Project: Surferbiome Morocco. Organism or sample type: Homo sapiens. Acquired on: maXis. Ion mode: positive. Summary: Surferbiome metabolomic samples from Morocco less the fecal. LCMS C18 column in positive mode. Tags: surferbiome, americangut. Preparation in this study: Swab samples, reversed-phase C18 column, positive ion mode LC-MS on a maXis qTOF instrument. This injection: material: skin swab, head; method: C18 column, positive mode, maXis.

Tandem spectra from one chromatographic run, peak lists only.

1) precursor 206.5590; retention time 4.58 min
97.1014, 56
99.0839, 58
105.0385, 100
106.0360, 47
107.0949, 45
148.1254, 5
149.0995, 42
153.9737, 36
161.0685, 51
165.9794, 42
172.1199, 32
185.1059, 68
185.9615, 28
186.0428, 12
188.1255, 29
188.1527, 59
189.0864, 71
194.1037, 59
195.0310, 9
197.0125, 43

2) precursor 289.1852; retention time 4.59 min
82.0760, 33
93.0737, 34
95.0895, 43
97.1053, 37
99.0799, 43
105.0721, 41
109.1016, 41
121.0671, 39
121.1042, 36
141.1311, 32
141.1665, 33
150.0695, 36
155.1080, 35
159.1143, 43
163.1159, 32
170.1255, 43
172.1512, 35
174.0630, 43
177.1317, 37
183.1127, 32
187.0636, 31
190.0689, 35
193.1203, 46
196.0344, 44
200.1105, 37
203.0937, 34
215.0900, 32
226.2150, 36
227.1757, 32
231.1749, 35
235.2038, 60
253.1566, 32
257.1446, 49
271.1740, 100
273.1906, 31
278.1053, 40

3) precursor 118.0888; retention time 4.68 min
86.9212, 40
100.1134, 32
118.0896, 100

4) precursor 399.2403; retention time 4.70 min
83.9249, 37
86.0672, 30
88.1189, 31
93.0708, 30
104.0761, 45
121.0627, 28
127.1184, 29
130.0645, 37
147.0773, 31
156.0775, 31
157.1073, 34
161.1342, 32
188.1555, 33
192.1519, 28
193.1203, 53
195.1365, 43
209.1207, 55
211.1356, 33
214.1319, 32
215.0900, 34
223.1342, 33
227.1322, 38
273.1585, 29
279.2004, 37
281.1942, 30
333.2302, 30
347.2626, 30
361.1969, 33
362.2328, 34
363.2171, 30
365.1555, 32
365.2695, 28
367.1448, 30
379.2510, 32
397.1811, 34
399.2393, 100

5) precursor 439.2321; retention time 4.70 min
97.0740, 13
99.0443, 15
102.0701, 17
105.0375, 16
121.0693, 12
125.0649, 13
139.0748, 15
145.1119, 13
149.0971, 13
161.1342, 13
163.0855, 12
171.1044, 17
175.1084, 16
201.1325, 17
214.1145, 13
215.1221, 12
221.1255, 13
239.0567, 12
245.0814, 26
286.1316, 15
312.0915, 13
329.1317, 15
333.1577, 13
341.2096, 13
351.1843, 13
361.2007, 13
366.1971, 14
390.3795, 13
417.6866, 16
419.2846, 14
423.2380, 14
423.2748, 22
435.0892, 15
437.2273, 12
437.2655, 17
439.2328, 100

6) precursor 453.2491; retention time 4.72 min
94.0698, 15
105.0347, 15
115.0397, 16
118.0915, 21
122.0512, 16
125.1006, 16
155.0859, 16
163.1135, 15
164.0797, 17
164.1179, 15
178.0856, 16
199.1502, 14
211.0946, 15
221.2056, 14
227.1281, 15
227.1850, 14
229.0764, 17
233.0806, 97
234.0824, 40
241.1021, 15
248.0373, 16
290.2183, 14
299.0655, 16
301.1799, 15
305.1706, 16
334.1129, 16
343.0889, 14
373.2318, 15
391.3401, 16
394.2633, 20
397.2806, 14
401.2645, 15
421.2616, 15
437.3399, 15
451.2628, 41
453.2502, 100

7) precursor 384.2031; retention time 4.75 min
93.0699, 30
97.0642, 37
105.0370, 70
106.0392, 28
111.0880, 33
124.9982, 30
135.0858, 29
140.1058, 28
141.0910, 38
149.0629, 76
151.0623, 36
153.0895, 31
157.0873, 27
159.1269, 29
161.0282, 33
176.1489, 36
181.1035, 32
201.1153, 100
203.1267, 33
204.0211, 31
211.1002, 29
217.1502, 33
228.1235, 31
249.1873, 31
253.1471, 28
266.1732, 28
285.1800, 29
301.0933, 35
343.1879, 28
347.2341, 37
347.2838, 32
349.1645, 29
350.2685, 33
365.1810, 30
368.1922, 37
382.2437, 46

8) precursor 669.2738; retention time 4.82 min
95.0517, 11
119.0905, 11
123.0436, 11
145.1001, 11
151.1161, 11
155.1013, 16
165.0742, 11
165.0997, 11
167.1519, 11
170.2008, 11
176.1174, 14
199.0959, 11
223.1360, 13
235.2122, 11
249.7526, 12
315.0978, 11
337.1073, 13
346.2772, 12
353.0873, 24
353.1949, 27
371.1953, 12
371.2184, 11
405.2440, 12
410.2050, 12
411.8936, 12
418.2570, 11
429.1908, 18
483.2519, 11
489.2124, 17
500.2752, 16
609.2524, 37
610.2557, 18
666.5060, 12
667.3491, 29
667.4494, 12
669.2705, 100

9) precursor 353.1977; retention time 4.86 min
105.0346, 21
109.0663, 9
123.0474, 9
125.1027, 10
141.0972, 8
149.0630, 100
151.0696, 8
153.0944, 9
153.1116, 9
154.0971, 12
165.0766, 8
165.1265, 9
167.1032, 8
169.1222, 8
187.1350, 79
188.1400, 13
189.1192, 17
208.1330, 8
209.0632, 8
211.0975, 17
217.1618, 8
218.1472, 9
221.0634, 8
235.1694, 14
251.0892, 8
263.0850, 7
273.0369, 9
301.0967, 9
306.0876, 9
309.2185, 8
315.1671, 16
319.2359, 7
333.2374, 7
342.1759, 8
351.1544, 8
351.2159, 10

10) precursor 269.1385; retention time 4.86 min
83.0893, 9
97.1072, 7
99.0839, 10
105.0313, 7
115.0652, 8
131.9689, 12
139.1146, 12
161.9122, 9
163.1484, 7
165.0919, 6
184.0769, 9
189.1274, 14
190.1374, 6
193.0816, 8
195.1365, 6
197.0488, 8
200.9042, 6
208.1473, 7
210.1193, 7
227.1128, 11
230.1153, 7
233.1618, 9
233.2038, 10
234.1949, 7
235.1772, 8
235.1885, 11
235.2120, 8
236.1672, 5
240.1551, 9
240.2290, 7
242.1399, 8
251.1648, 10
251.2063, 15
253.2276, 12
267.1637, 10
269.1377, 100

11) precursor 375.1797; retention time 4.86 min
85.0633, 7
86.1004, 6
105.0381, 11
107.0722, 6
112.0825, 6
120.1001, 9
125.0981, 11
139.1123, 7
140.1222, 7
147.0869, 7
149.0632, 17
153.0968, 7
155.1079, 6
173.1175, 7
179.1480, 7
187.0745, 6
189.0918, 7
191.1447, 6
195.1310, 7
197.1186, 6
201.1635, 6
203.1022, 8
213.1266, 7
217.1501, 7
220.1423, 7
227.1367, 7
228.1294, 6
237.9944, 8
247.1143, 8
255.1816, 6
273.1683, 9
277.2209, 7
347.1727, 7
355.1664, 7
366.7526, 7
375.1789, 100

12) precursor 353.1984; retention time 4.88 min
105.0333, 15
121.1042, 16
130.0893, 20
141.0602, 16
145.1046, 16
149.0618, 100
152.1023, 20
172.1276, 16
173.1305, 29
173.1541, 17
179.1072, 16
181.1007, 18
185.7852, 15
187.1334, 62
197.0515, 15
203.1276, 16
209.0745, 17
211.1026, 23
212.0657, 16
212.1034, 17
213.1294, 19
219.1729, 16
224.1536, 17
228.1023, 20
255.1053, 16
264.2436, 18
287.2083, 18
289.1486, 16
291.1548, 15
292.1851, 16
309.1869, 17
323.7014, 17
333.2481, 15
334.2068, 27
335.2614, 17
351.2151, 34

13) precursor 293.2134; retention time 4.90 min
95.0893, 19
97.0659, 12
97.1053, 14
99.0490, 11
105.0714, 18
106.0688, 11
107.0865, 16
113.0602, 11
121.1019, 22
123.1185, 17
125.0987, 19
133.0672, 11
147.0820, 16
147.1191, 13
149.0981, 16
153.0954, 13
163.1106, 12
169.1339, 11
173.1340, 12
175.1119, 11
195.1052, 22
205.1355, 11
211.2070, 15
215.0258, 10
215.1395, 11
217.1677, 23
221.1926, 11
239.2011, 32
250.8026, 11
258.1368, 15
258.2397, 10
262.1830, 14
275.2037, 100
276.2049, 17
277.2173, 42
291.1939, 14

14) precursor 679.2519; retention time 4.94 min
81.0348, 4
85.0890, 5
106.0709, 4
182.1242, 4
209.1551, 7
212.1355, 5
236.0268, 5
243.0925, 5
256.1439, 4
299.1684, 5
335.1984, 4
337.1079, 53
337.2411, 4
338.1073, 9
347.8398, 5
348.1921, 5
351.2153, 18
353.2026, 4
360.3476, 4
365.1372, 100
366.1403, 30
367.1422, 7
405.2719, 4
455.1852, 5
459.2699, 4
509.2426, 4
517.2675, 5
524.1940, 5
626.3899, 4
645.3547, 5
668.3731, 4
677.3115, 5
677.3749, 7
677.3843, 8
677.4244, 5
679.2552, 5

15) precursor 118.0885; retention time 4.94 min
80.8613, 22
118.0896, 100

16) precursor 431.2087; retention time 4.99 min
114.0929, 15
115.0930, 19
125.0672, 16
128.1178, 17
129.0589, 29
133.0667, 100
134.0667, 30
135.0790, 14
168.1120, 14
179.1136, 18
182.1405, 15
193.1536, 17
195.0975, 15
197.1188, 15
228.1327, 20
229.1667, 15
229.2028, 17
233.0825, 21
239.1266, 16
241.1601, 28
265.1432, 15
271.2075, 19
279.1235, 27
280.0683, 14
288.1259, 15
294.2245, 15
296.1438, 16
297.1339, 54
389.1803, 16
397.2964, 16
411.7163, 15
413.2555, 23
415.2409, 15
429.1889, 26
429.2240, 26
429.3555, 20

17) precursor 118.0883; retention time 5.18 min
97.0973, 2
118.0882, 100

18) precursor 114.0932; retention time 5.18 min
96.0795, 7
96.9935, 3
102.9333, 8
105.1351, 4
114.0940, 100

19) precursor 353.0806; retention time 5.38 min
101.0183, 13
103.0765, 32
105.0720, 10
119.0766, 10
121.0275, 8
135.1226, 9
137.1310, 9
141.0908, 11
141.1262, 11
142.1245, 10
145.1021, 8
147.1228, 10
154.1314, 12
162.1372, 8
163.0776, 13
167.0770, 11
175.1081, 14
175.1362, 12
179.1424, 10
201.1717, 11
207.1016, 8
232.1821, 9
251.2023, 10
255.1273, 9
263.0976, 13
319.1928, 9
331.1475, 10
331.2088, 9
332.1927, 16
333.2370, 10
334.2389, 11
335.2139, 10
336.2811, 12
351.2372, 10
351.2657, 10
353.0814, 100

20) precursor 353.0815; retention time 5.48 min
103.0788, 11
105.0335, 8
121.0672, 9
139.1171, 10
150.1379, 8
158.0956, 7
165.0975, 9
167.1468, 7
171.1253, 10
173.1334, 10
175.8590, 9
179.1482, 8
189.0866, 9
189.1631, 7
191.1504, 10
193.1260, 9
209.1554, 8
210.1801, 8
215.0260, 8
221.1524, 8
249.1812, 7
262.1222, 8
269.0415, 7
280.1048, 11
288.0651, 8
295.1389, 7
311.0917, 10
314.2693, 8
316.2386, 8
317.2044, 8
319.2256, 11
334.2946, 9
337.2011, 9
337.2376, 10
351.2277, 17
353.0798, 100

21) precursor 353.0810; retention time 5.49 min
105.0404, 6
114.0885, 6
119.0892, 5
121.1020, 7
141.0976, 6
151.0793, 5
173.0992, 5
179.1001, 5
184.0796, 6
191.2134, 7
201.9960, 5
204.1829, 6
209.1501, 7
218.1677, 5
223.0866, 6
225.1459, 5
243.1710, 5
243.2144, 5
253.1850, 7
278.0953, 5
294.2411, 5
295.2000, 6
306.3484, 5
308.3033, 6
313.1856, 11
319.2643, 5
331.2032, 10
331.3061, 5
332.6534, 6
333.2337, 7
334.2484, 5
335.2216, 6
339.2552, 5
346.1659, 8
351.2117, 12
353.0812, 100

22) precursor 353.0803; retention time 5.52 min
83.0838, 7
101.0623, 6
105.0362, 6
111.0640, 6
111.0808, 6
133.0831, 6
147.0891, 6
149.0556, 6
152.0997, 6
167.1068, 6
181.1233, 6
193.0537, 6
196.1038, 6
201.1266, 6
204.1174, 6
205.1609, 10
217.0678, 7
217.7830, 7
219.9474, 7
253.1080, 9
259.2107, 6
261.2245, 8
268.1287, 6
272.2128, 6
275.1625, 6
275.1922, 6
279.2332, 8
317.2108, 6
330.1562, 7
331.2024, 7
335.2217, 7
337.1091, 6
337.2487, 7
346.1729, 7
351.2176, 6
353.0810, 100

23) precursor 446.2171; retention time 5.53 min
85.9031, 6
130.0530, 8
130.0915, 6
130.1616, 12
131.0978, 6
132.1042, 100
133.1084, 20
134.0503, 6
135.0810, 6
137.0659, 7
149.0638, 15
149.0849, 6
161.0027, 7
161.1289, 6
166.0765, 6
192.0910, 8
203.0793, 6
204.1174, 8
205.1268, 7
219.1816, 7
223.0893, 6
227.0586, 8
239.1486, 7
244.1730, 6
248.1744, 6
266.3317, 6
279.2232, 8
293.1779, 8
307.2708, 7
313.0891, 7
315.1642, 8
383.2649, 6
395.2180, 9
427.2834, 8
428.3152, 6
446.2157, 7

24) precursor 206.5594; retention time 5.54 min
105.0356, 100
108.0598, 16
114.1034, 8
159.1068, 14
160.9923, 64
161.0206, 15
161.9997, 11
165.9922, 8
179.0039, 22
195.0485, 67
195.9148, 10
196.1263, 14
196.9623, 12
197.0164, 82
197.1493, 6
198.0211, 10
200.9916, 8
202.0187, 10
204.0590, 27
205.0217, 10

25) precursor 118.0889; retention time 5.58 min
103.0546, 12
104.2831, 2
118.0900, 100

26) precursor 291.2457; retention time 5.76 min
95.0874, 33
107.0872, 35
119.0872, 26
121.1015, 52
140.0918, 29
141.1037, 51
147.1202, 76
151.1137, 53
153.1290, 30
155.1279, 26
161.1015, 28
166.1665, 26
175.1532, 27
181.1625, 29
185.1574, 32
189.0920, 29
189.1658, 25
192.1355, 30
212.0718, 28
218.1210, 24
219.2115, 43
220.1307, 32
224.2046, 29
231.2144, 36
235.2031, 28
238.2308, 31
239.1429, 39
244.1673, 24
246.1873, 29
248.2372, 36
249.2345, 29
255.2041, 24
255.2337, 27
272.2002, 28
275.2027, 43
291.2453, 100

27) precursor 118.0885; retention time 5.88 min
111.1541, 14
118.0884, 100

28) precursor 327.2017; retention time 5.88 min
81.0713, 42
85.0650, 35
85.1090, 43
91.0557, 69
95.0903, 40
97.0660, 42
119.0891, 48
125.0958, 40
147.1204, 35
149.0565, 80
163.0806, 42
166.0201, 38
171.0168, 41
181.1273, 44
191.1197, 46
193.1531, 36
195.0529, 39
196.1065, 36
209.0658, 46
213.0556, 73
219.2110, 55
223.0745, 34
233.1190, 46
239.0840, 39
247.2154, 40
252.0841, 40
263.0621, 44
280.1008, 36
280.1307, 35
292.2087, 35
307.1279, 42
307.3195, 35
310.3317, 39
325.2136, 35
325.2780, 62
327.2016, 100

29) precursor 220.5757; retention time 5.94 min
97.0603, 22
105.0384, 64
106.0423, 25
121.0715, 14
131.0002, 13
142.0656, 22
143.0529, 22
149.0923, 19
159.0818, 15
160.9922, 30
165.9795, 16
176.1174, 14
179.0054, 71
179.0311, 18
180.0042, 24
194.9812, 17
197.0144, 37
197.0462, 22
201.0058, 15
203.7686, 13
204.0922, 23
205.1272, 22
209.0691, 100
209.1036, 18
210.0734, 23
215.0263, 38
217.0741, 20
218.0647, 22
219.0555, 20

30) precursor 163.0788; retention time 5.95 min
105.0358, 48
106.0387, 6
163.0783, 100

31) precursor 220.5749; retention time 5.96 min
105.0341, 100
106.0361, 14
115.0098, 13
121.1066, 12
149.1335, 10
160.9911, 18
161.0131, 10
163.0475, 12
165.0562, 11
172.1356, 14
177.1820, 16
179.0070, 12
181.0555, 8
182.9783, 17
182.9998, 7
184.0959, 17
197.0194, 20
200.0571, 13
202.1176, 11
203.0626, 8
209.0703, 27
209.1811, 11
209.8227, 8
212.9817, 13
215.0271, 11
218.0827, 15

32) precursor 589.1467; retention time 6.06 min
111.0787, 14
131.0728, 14
144.1102, 14
155.1065, 15
162.1044, 15
163.0751, 31
164.0844, 24
169.0820, 15
171.1069, 15
175.0424, 14
177.1130, 13
188.1034, 14
189.1227, 15
196.1300, 14
199.1329, 18
211.1432, 13
217.1587, 14
221.1359, 16
223.1725, 14
227.1275, 15
242.2867, 29
243.2905, 36
246.1837, 14
303.1626, 14
343.1654, 15
345.2269, 14
365.1378, 23
393.2605, 16
407.3508, 14
417.7064, 13
478.1911, 15
586.4545, 19
587.3200, 14
587.3940, 20
587.4683, 16
589.1459, 100

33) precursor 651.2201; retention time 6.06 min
102.0921, 29
121.0691, 29
163.0770, 100
171.1042, 54
177.1297, 26
185.0976, 30
195.1363, 26
204.1856, 24
206.1273, 24
222.1018, 26
254.1853, 24
265.1102, 28
275.0769, 24
307.1550, 41
307.2042, 27
308.1530, 33
309.1741, 32
311.1910, 24
311.2299, 30
337.1081, 77
343.1550, 47
345.2093, 38
351.1355, 26
365.1375, 61
366.1362, 52
375.1556, 24
386.8575, 37
427.2834, 25
480.1796, 24
481.7272, 24
489.3484, 27
492.3519, 27
496.7636, 30
507.2700, 26
613.3544, 30
631.4013, 26

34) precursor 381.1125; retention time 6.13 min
89.0638, 6
98.9850, 7
107.0846, 6
116.0695, 6
123.0766, 6
127.1184, 5
163.0719, 6
165.0894, 9
167.1158, 4
173.1228, 3
175.1531, 4
179.0629, 7
183.1396, 4
193.1285, 4
196.1152, 5
197.0460, 5
201.1663, 5
204.1687, 6
216.1203, 5
267.1469, 3
279.2136, 5
281.1801, 6
283.0364, 6
285.1237, 4
293.2498, 4
307.2642, 5
347.2801, 5
359.2276, 10
361.2384, 4
362.2971, 3
363.3153, 9
365.2961, 3
371.1817, 5
379.3141, 3
379.3489, 5
381.1114, 100

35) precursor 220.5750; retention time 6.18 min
97.1052, 18
105.0354, 100
106.0400, 16
116.0587, 11
135.1157, 10
160.9883, 23
161.9967, 11
162.9964, 18
163.0746, 59
164.0793, 5
179.0045, 32
182.9834, 11
185.0029, 9
195.9479, 13
197.0156, 35
198.0161, 21
200.0685, 18
208.8704, 13
209.0656, 70
215.0212, 27
216.0294, 16
216.0674, 17
218.0691, 26

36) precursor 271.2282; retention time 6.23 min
81.0725, 52
85.0613, 44
85.1017, 53
91.0557, 47
96.0892, 66
97.0660, 47
97.1032, 62
102.1001, 53
109.1029, 54
111.1185, 42
119.0869, 43
125.1314, 39
126.0648, 43
126.0961, 44
133.1024, 43
137.0961, 100
137.1333, 46
161.1011, 48
168.1837, 47
175.1476, 57
177.1685, 49
183.1178, 39
202.0099, 53
203.1076, 48
207.2161, 62
208.2187, 48
211.2125, 39
224.2160, 46
229.0126, 42
234.0699, 41
235.1264, 40
235.2099, 85
236.2116, 43
237.2229, 54
253.2187, 66
271.2243, 85

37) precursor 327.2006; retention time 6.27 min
85.0687, 20
91.0576, 35
94.0754, 16
95.0884, 16
96.0932, 14
105.0353, 19
109.0663, 15
117.0548, 18
119.0935, 23
125.0603, 17
125.0981, 15
133.1107, 16
149.0581, 19
159.0189, 18
162.9939, 18
165.0918, 14
171.0118, 14
177.0072, 18
181.0820, 14
183.1233, 20
185.0263, 60
189.1354, 16
211.2097, 14
213.0568, 18
239.0903, 15
245.1432, 16
245.2334, 15
268.1190, 16
271.2201, 16
285.2779, 16
287.1746, 16
289.1655, 16
303.1661, 15
309.2561, 17
325.2732, 14
327.2014, 100

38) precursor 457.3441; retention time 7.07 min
97.0993, 74
123.1184, 94
125.1315, 64
128.8656, 54
135.0476, 62
137.0613, 77
137.1358, 78
138.1385, 47
153.0580, 71
159.1186, 88
165.1308, 93
177.1110, 81
179.1851, 54
185.1301, 69
198.0992, 49
211.2376, 52
229.2170, 100
241.2652, 52
253.1596, 71
259.1725, 50
275.2701, 81
276.0074, 49
280.1974, 52
287.2743, 86
329.1927, 56
370.2017, 58
383.3265, 92
395.3243, 49
411.3301, 65
419.1622, 48
423.3168, 66
429.0522, 55
429.3337, 47
441.3054, 71
455.3108, 59
455.3481, 54

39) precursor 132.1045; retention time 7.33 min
86.0975, 63
87.1031, 11
88.9588, 10
108.9710, 6
111.0224, 14
113.0612, 13
113.9667, 13
116.9752, 12
117.9576, 11
118.9701, 11
124.9672, 11
132.1054, 100

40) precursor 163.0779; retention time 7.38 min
95.0884, 35
100.9725, 12
105.0381, 100
114.9500, 37
139.9857, 34
163.0803, 90
